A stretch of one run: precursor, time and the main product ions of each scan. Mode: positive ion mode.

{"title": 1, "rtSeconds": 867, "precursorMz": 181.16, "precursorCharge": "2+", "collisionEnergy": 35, "data": [[151.24,92],[172.26,999],[271.08,125],[289.28,122]]}

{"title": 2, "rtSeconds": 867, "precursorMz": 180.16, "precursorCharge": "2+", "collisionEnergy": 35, "data": [[150.45,91],[171.46,999],[172.21,107],[269.19,32],[270.20,61],[271.21,75],[287.34,36],[288.24,68]]}

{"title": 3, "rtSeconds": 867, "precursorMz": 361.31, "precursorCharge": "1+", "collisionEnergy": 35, "data": [[115.11,152],[211.31,51],[215.22,44],[231.21,237],[243.23,686],[271.15,397],[273.31,67],[283.27,68],[301.22,999],[343.10,38]]}

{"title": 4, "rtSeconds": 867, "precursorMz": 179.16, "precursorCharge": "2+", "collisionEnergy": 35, "data": [[149.75,76],[170.81,999],[269.11,124],[270.26,35],[286.28,144]]}

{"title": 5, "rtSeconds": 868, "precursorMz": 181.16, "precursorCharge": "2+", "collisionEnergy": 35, "data": [[151.20,86],[172.00,999],[172.75,149],[243.32,32],[270.39,34],[271.21,134],[288.29,31],[289.30,102]]}

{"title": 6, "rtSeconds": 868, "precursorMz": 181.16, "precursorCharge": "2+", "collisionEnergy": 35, "data": [[151.24,92],[172.28,999],[271.11,119],[289.25,129]]}

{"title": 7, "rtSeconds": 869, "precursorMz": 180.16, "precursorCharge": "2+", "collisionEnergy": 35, "data": [[150.40,97],[171.49,999],[172.21,106],[270.16,61],[271.17,62],[287.27,49],[288.27,93]]}

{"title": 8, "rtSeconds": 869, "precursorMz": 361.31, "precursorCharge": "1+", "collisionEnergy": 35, "data": [[115.18,167],[211.10,37],[215.09,36],[231.11,270],[243.21,764],[271.13,463],[273.32,69],[283.25,67],[301.21,999],[343.27,36]]}

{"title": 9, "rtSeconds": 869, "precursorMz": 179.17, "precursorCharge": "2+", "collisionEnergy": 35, "data": [[149.63,101],[170.71,999],[241.34,32],[269.16,125],[286.20,129]]}

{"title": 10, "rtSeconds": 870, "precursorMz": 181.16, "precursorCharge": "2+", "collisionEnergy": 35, "data": [[150.92,122],[171.55,310],[172.29,999],[243.27,32],[270.28,34],[271.16,146],[288.24,49],[289.31,160]]}

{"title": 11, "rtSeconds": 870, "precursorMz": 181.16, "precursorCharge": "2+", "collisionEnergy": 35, "data": [[151.24,98],[172.27,999],[271.14,114],[289.28,139]]}

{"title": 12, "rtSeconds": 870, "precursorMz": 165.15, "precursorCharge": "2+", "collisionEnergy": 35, "data": [[59.09,401],[60.01,667],[61.05,244],[226.25,135],[227.22,724],[254.20,186],[255.26,999],[256.32,92],[269.31,321],[270.26,163]]}

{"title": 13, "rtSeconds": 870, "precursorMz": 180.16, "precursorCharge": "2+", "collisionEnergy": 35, "data": [[150.48,89],[171.45,999],[172.23,145],[270.30,64],[271.18,58],[287.27,48],[288.24,90]]}

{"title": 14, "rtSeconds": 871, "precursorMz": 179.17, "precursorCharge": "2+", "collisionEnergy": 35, "data": [[72.10,39],[149.65,113],[150.28,35],[170.63,999],[171.29,242],[269.20,151],[270.25,38],[286.21,209]]}

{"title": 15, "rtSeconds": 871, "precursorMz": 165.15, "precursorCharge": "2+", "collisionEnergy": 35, "data": [[59.04,599],[60.04,753],[61.09,271],[226.51,202],[227.26,729],[253.26,171],[254.25,267],[255.22,999],[269.22,333],[270.23,172]]}

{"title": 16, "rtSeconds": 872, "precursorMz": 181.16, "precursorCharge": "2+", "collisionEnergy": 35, "data": [[73.12,32],[151.10,102],[172.10,999],[172.73,85],[271.05,127],[289.28,165]]}

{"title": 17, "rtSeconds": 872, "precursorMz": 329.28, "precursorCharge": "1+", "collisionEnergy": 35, "data": [[213.18,305],[241.24,81],[269.24,999]]}

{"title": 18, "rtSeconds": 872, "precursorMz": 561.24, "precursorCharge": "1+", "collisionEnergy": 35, "data": [[279.83,297],[280.72,627],[380.01,122],[380.64,372],[398.34,462],[398.99,476],[431.03,505],[442.05,130],[442.67,999],[543.16,288]]}

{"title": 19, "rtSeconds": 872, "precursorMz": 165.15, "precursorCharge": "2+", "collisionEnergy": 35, "data": [[58.98,385],[60.01,638],[61.12,183],[185.18,79],[227.18,740],[228.22,155],[255.23,999],[256.25,163],[269.23,374],[270.20,221]]}

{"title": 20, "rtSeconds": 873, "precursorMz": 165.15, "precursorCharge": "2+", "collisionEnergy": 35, "data": [[59.01,619],[60.07,878],[61.14,236],[226.43,207],[227.24,735],[253.28,180],[254.27,174],[255.27,999],[269.26,339],[270.28,203]]}

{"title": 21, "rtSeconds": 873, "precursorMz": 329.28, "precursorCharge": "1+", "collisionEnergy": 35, "data": [[213.22,313],[241.26,94],[269.21,999]]}

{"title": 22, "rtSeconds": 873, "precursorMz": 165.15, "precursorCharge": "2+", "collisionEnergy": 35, "data": [[59.02,400],[60.05,625],[61.01,242],[185.16,90],[227.20,717],[228.33,110],[255.22,999],[256.20,129],[269.26,358],[270.19,179]]}

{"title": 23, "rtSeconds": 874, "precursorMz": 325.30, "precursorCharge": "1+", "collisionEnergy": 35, "data": [[210.19,307],[238.23,81],[266.21,999]]}

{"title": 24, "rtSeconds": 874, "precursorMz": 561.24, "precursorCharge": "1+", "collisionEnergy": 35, "data": [[280.61,924],[301.15,120],[380.47,575],[398.21,188],[398.92,710],[431.09,431],[442.12,289],[442.84,999],[445.23,194],[543.14,310]]}

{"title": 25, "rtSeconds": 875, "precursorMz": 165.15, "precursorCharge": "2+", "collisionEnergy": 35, "data": [[59.01,474],[59.99,769],[61.05,287],[226.18,127],[227.23,597],[254.23,229],[255.28,999],[256.26,144],[269.27,319],[270.23,141]]}

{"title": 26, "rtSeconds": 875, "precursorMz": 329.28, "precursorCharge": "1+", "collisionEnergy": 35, "data": [[213.21,309],[241.25,89],[269.18,999]]}

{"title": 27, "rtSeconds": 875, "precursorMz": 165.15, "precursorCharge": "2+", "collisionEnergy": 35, "data": [[59.06,421],[60.02,636],[61.03,227],[185.18,86],[227.19,677],[228.22,84],[255.24,999],[256.33,145],[269.32,334],[270.21,179]]}

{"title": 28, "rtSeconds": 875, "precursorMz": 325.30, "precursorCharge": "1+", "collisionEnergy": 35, "data": [[210.17,315],[238.28,88],[266.22,999]]}

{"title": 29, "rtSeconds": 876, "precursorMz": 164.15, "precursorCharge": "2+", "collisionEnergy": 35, "data": [[58.02,390],[59.04,999],[60.03,866],[225.23,600],[226.23,571],[253.27,934],[254.18,904],[255.31,267],[267.33,375],[268.33,633]]}

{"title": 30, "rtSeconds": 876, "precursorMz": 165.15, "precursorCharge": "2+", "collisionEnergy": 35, "data": [[58.99,577],[60.05,828],[61.09,312],[226.29,157],[227.22,640],[253.32,243],[254.24,227],[255.26,999],[269.27,358],[270.37,209]]}

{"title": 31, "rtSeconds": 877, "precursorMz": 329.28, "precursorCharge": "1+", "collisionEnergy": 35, "data": [[213.19,319],[241.26,90],[269.24,999]]}

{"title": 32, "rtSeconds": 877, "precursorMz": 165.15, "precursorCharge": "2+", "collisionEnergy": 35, "data": [[59.04,359],[60.02,639],[61.03,238],[214.29,66],[227.19,738],[228.32,106],[255.22,999],[256.30,168],[269.32,347],[270.25,169]]}

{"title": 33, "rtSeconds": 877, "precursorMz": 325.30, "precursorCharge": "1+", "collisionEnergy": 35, "data": [[210.17,340],[238.34,89],[266.17,999]]}

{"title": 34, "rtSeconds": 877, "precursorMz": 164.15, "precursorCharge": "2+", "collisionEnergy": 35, "data": [[58.04,367],[59.05,948],[60.03,822],[225.24,647],[226.21,640],[253.09,894],[254.22,999],[255.31,248],[267.16,286],[268.25,554]]}

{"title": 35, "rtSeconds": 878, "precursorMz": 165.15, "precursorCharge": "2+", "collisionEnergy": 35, "data": [[59.03,603],[60.03,842],[61.04,302],[226.24,150],[227.19,766],[253.12,232],[254.43,386],[255.27,999],[269.25,461],[270.27,216]]}

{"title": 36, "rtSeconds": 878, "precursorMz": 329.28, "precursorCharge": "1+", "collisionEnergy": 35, "data": [[213.21,340],[241.33,90],[269.18,999]]}

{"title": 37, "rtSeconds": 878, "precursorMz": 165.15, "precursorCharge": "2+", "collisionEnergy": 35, "data": [[59.00,375],[60.00,631],[61.12,231],[185.23,91],[227.21,762],[228.26,100],[255.23,999],[256.20,135],[269.25,347],[270.13,218]]}

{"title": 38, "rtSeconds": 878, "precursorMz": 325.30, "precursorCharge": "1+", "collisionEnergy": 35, "data": [[210.19,302],[238.27,85],[266.21,999]]}

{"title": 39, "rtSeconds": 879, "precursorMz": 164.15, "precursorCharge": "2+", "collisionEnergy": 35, "data": [[58.08,397],[59.00,999],[60.02,881],[225.25,646],[226.21,624],[253.19,835],[254.24,925],[255.33,342],[267.33,405],[268.23,464]]}

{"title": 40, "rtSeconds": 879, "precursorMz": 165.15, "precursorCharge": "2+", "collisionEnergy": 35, "data": [[59.01,676],[60.04,657],[61.10,232],[227.20,798],[253.24,158],[254.35,207],[255.24,999],[256.31,162],[269.24,328],[270.25,225]]}

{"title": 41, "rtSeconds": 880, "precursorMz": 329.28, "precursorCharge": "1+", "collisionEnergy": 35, "data": [[213.14,308],[241.28,90],[269.23,999]]}

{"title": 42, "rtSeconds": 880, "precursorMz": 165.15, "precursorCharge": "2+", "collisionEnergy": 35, "data": [[59.01,352],[60.04,643],[61.03,226],[185.14,78],[227.21,694],[228.20,100],[255.24,999],[256.25,172],[269.23,417],[270.30,215]]}

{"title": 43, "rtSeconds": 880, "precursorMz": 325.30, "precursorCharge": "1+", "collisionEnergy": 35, "data": [[210.20,317],[238.30,94],[266.19,999]]}

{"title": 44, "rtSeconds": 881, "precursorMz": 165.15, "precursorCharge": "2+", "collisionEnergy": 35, "data": [[59.03,753],[60.00,796],[61.03,302],[226.38,185],[227.17,746],[253.27,224],[254.47,340],[255.23,999],[269.26,467],[270.28,239]]}

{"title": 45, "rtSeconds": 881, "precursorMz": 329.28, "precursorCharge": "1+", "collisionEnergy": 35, "data": [[213.14,301],[241.25,87],[269.17,999]]}

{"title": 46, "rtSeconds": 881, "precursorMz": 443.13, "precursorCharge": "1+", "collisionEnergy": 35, "data": [[177.01,305],[195.06,999],[237.19,35],[389.23,132],[407.13,128],[425.12,307]]}

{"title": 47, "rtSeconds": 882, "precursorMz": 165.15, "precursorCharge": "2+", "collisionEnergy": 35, "data": [[58.98,367],[60.03,599],[61.03,223],[185.16,70],[227.19,670],[228.28,128],[255.22,999],[256.15,166],[269.27,370],[270.27,182]]}

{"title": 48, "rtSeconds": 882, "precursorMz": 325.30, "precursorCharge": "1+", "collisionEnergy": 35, "data": [[195.19,33],[210.19,312],[238.27,84],[266.21,999]]}

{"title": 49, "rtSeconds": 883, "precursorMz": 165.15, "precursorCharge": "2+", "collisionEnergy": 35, "data": [[59.01,535],[60.01,730],[61.06,216],[227.17,591],[253.27,199],[254.26,212],[255.23,999],[256.19,191],[269.25,342],[270.22,212]]}

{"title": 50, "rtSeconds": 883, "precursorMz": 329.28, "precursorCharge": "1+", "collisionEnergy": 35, "data": [[213.22,325],[241.25,86],[269.20,999]]}

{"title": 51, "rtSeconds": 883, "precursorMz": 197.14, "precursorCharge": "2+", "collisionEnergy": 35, "data": [[59.01,203],[60.01,186],[61.10,160],[107.04,709],[129.08,238],[227.17,420],[304.16,244],[305.22,999],[306.29,194],[333.28,481]]}

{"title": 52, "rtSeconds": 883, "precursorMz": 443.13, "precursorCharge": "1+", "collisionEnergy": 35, "data": [[177.03,318],[195.02,999],[237.16,36],[389.07,149],[407.11,146],[425.09,324]]}

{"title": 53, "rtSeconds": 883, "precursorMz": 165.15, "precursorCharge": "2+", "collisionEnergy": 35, "data": [[58.97,405],[60.00,623],[61.12,236],[185.18,78],[227.20,691],[228.30,112],[255.25,999],[256.28,136],[269.19,291],[270.17,161]]}

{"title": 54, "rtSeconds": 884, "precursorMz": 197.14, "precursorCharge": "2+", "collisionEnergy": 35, "data": [[59.04,248],[60.01,222],[107.08,947],[129.09,187],[226.19,205],[227.31,439],[303.30,317],[304.20,319],[305.22,999],[333.24,486]]}

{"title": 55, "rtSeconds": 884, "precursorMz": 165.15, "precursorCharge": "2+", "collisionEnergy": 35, "data": [[58.98,473],[60.02,664],[61.10,221],[226.28,147],[227.19,641],[254.21,164],[255.20,999],[256.26,125],[269.27,313],[270.20,191]]}

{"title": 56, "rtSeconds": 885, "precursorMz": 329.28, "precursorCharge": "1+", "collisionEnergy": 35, "data": [[213.19,318],[241.25,81],[269.22,999]]}

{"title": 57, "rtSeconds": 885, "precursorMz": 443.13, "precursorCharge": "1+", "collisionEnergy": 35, "data": [[177.11,318],[195.03,999],[237.14,37],[357.06,45],[389.11,170],[407.11,161],[425.09,336]]}

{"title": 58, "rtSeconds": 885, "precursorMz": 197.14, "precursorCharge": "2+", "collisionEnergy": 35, "data": [[58.96,187],[60.16,188],[61.14,140],[107.05,558],[129.10,266],[227.25,450],[235.23,121],[305.18,999],[306.31,266],[333.27,440]]}

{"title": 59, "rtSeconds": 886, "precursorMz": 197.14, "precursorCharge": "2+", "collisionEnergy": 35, "data": [[59.02,299],[60.01,240],[107.01,879],[129.17,222],[227.20,490],[303.19,295],[304.19,354],[305.26,999],[306.32,212],[333.27,538]]}

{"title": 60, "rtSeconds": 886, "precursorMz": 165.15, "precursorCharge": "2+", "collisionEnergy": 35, "data": [[59.02,459],[60.03,629],[61.14,230],[226.33,100],[227.21,600],[254.20,155],[255.23,999],[256.32,151],[269.22,319],[270.18,171]]}

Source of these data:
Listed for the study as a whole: Physcomitrium patens, blank sample
MS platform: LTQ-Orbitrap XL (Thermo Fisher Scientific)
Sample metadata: strain: Gransden; treatment: 15N treatment; tissue: gametophore; organism: Physcomitrium patens
Project: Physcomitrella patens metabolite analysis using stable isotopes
